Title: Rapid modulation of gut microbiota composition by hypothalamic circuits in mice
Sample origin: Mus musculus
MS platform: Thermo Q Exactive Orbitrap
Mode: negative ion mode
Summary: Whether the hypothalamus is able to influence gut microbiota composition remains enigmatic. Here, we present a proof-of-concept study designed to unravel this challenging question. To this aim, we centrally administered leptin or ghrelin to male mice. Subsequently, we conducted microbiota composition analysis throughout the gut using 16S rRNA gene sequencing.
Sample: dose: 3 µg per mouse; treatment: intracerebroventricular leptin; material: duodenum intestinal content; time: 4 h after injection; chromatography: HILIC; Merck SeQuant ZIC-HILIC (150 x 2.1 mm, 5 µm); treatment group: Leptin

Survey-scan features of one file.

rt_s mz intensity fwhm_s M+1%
1388 90.934 3.4e4 23 -
1391 182.981 8.3e4 45 -
1391 453.286 7.2e4 157 -
1391 185.846 6.6e4 187 -
1391 185.094 5.5e4 58 -
1397 248.960 9.2e4 244 -
1401 216.885 3.8e4 35 -
1404 197.809 1.2e5 35 -
1404 206.922 5.4e4 154 -
1404 144.925 4.9e4 35 -
1404 177.907 4.0e4 55 -
1404 84.991 3.9e4 55 -
1404 214.954 3.2e4 61 -
1404 292.987 2.9e4 48 -
1407 91.027 3.8e5 13 -
1407 174.003 3.5e5 173 -
1407 157.013 3.3e5 404 -
1407 91.013 1.3e5 38 -
1407 96.961 5.8e4 115 -
1407 171.948 4.9e4 39 -
1407 159.067 4.3e4 93 -
1407 159.966 3.9e4 61 -
1410 82.947 4.0e4 64 -
1410 269.088 3.2e4 45 -
1410 159.987 2.8e4 32 -
1413 132.031 5.3e4 29 -
1413 178.978 4.9e4 22 -
1413 130.994 4.3e4 93 -
1413 325.239 4.1e4 26 -
1413 177.042 3.7e4 13 -
1413 164.928 2.7e4 19 -
1417 68.996 3.4e5 42 -
1420 68.995 4.0e4 29 -
1420 173.058 3.4e4 61 -
1423 182.981 8.1e4 26 -
1423 400.279 5.4e4 45 -
1423 196.922 4.2e4 26 -
1423 162.895 3.6e4 35 -
1423 224.042 3.4e4 19 -
1426 90.980 4.0e5 22 -
1426 226.910 1.8e5 57 -
1426 182.997 1.0e5 57 -
1426 187.098 7.6e4 29 -
1426 328.904 7.0e4 26 -
1426 137.026 6.5e4 61 -
1426 136.896 5.5e4 103 -
1426 142.983 5.3e4 41 -
1426 173.094 5.1e4 61 -
1426 310.932 4.6e4 32 -
1426 189.871 4.5e4 22 -
1426 69.009 4.3e4 90 -
1426 155.047 4.2e4 35 -
1426 163.041 3.9e4 80 -
1426 195.907 2.7e4 26 -
1429 192.930 3.6e5 45 -
1429 146.925 1.5e5 70 -
1429 194.925 1.4e5 70 -
1429 260.916 8.7e4 38 -
1429 148.920 8.2e4 48 -
1429 228.905 7.4e4 38 -
1429 185.094 4.3e4 67 -
1429 243.062 4.2e4 19 -
1429 333.938 2.9e4 26 -
1433 209.920 1.2e5 45 -
1433 262.912 5.0e4 41 -
1433 185.058 4.1e4 35 -
1433 163.915 4.0e4 16 -
1436 91.027 3.9e5 48 -
1436 144.993 5.7e4 74 -
1436 114.991 4.0e4 45 -
1436 84.944 3.1e4 22 -
1436 245.903 3.1e4 32 -
1439 245.895 6.0e5 224 -
1439 90.981 4.6e5 42 -
1439 247.892 8.3e4 67 -
1439 82.947 5.1e4 115 -
1442 211.914 1.1e5 189 -
1442 311.223 3.9e4 35 -
1445 159.987 4.4e4 19 -
1445 780.387 4.0e4 35 -
1449 160.041 4.6e4 35 -
1449 148.940 4.6e4 41 -
1449 91.032 4.2e4 29 -
1449 184.073 2.7e4 38 -
1452 94.973 4.9e4 29 -
1452 277.906 4.6e4 74 -
1452 304.236 4.3e4 54 -
1452 84.990 3.8e4 19 -
1455 91.028 3.8e5 19 -
1455 90.994 1.4e5 22 -
1455 116.908 4.6e4 38 -
1455 156.068 3.7e4 38 -
1455 299.919 2.6e4 54 -
1458 228.999 1.9e5 25 -
1458 91.022 7.0e4 74 -
1458 243.062 3.6e4 16 -
1461 90.980 2.9e5 16 -
1461 91.020 8.1e4 151 -
1461 129.032 3.2e4 35 -
1464 137.047 5.2e4 74 -
